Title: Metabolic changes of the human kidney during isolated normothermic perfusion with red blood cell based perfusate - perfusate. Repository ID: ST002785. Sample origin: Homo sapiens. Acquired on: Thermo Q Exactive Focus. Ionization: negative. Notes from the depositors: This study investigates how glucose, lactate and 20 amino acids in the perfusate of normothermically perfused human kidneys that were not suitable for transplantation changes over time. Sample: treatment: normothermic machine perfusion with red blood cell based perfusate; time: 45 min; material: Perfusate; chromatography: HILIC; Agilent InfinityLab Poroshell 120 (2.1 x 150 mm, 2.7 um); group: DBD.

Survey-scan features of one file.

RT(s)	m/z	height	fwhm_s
693	178.884	4.7e4	6
693	464.021	4.0e4	6
694	254.913	2.4e5	5
694	167.983	7.3e4	36
694	162.041	7.0e4	14
694	184.994	4.2e4	41
694	159.965	3.8e4	9
694	482.032	3.4e4	6
694	197.895	1.9e5	6
694	98.972	1.4e5	21
694	140.986	5.1e4	24
694	238.918	4.8e4	5
694	76.970	4.3e4	32
694	384.055	4.7e4	9
694	463.066	4.1e4	6
694	356.999	3.7e4	5
694	457.085	3.4e4	6
695	292.923	1.6e5	5
695	178.951	1.1e5	5
695	315.041	7.0e4	27
695	175.946	4.6e4	9
695	198.893	4.5e4	6
695	439.086	4.1e4	10
695	265.147	3.6e4	9
695	314.880	3.6e4	4
695	386.039	1.3e5	7
695	167.057	1.1e5	75
695	246.950	7.2e4	9
695	181.900	4.8e4	6
695	203.916	3.9e4	6
695	159.077	3.9e4	4
695	228.004	4.2e4	28
696	234.933	1.4e5	5
696	314.899	1.0e5	7
696	314.889	1.4e5	3
696	98.974	1.1e5	11
696	541.053	6.0e4	3
696	186.964	4.8e4	4
697	294.915	1.9e5	6
697	119.069	4.8e4	5
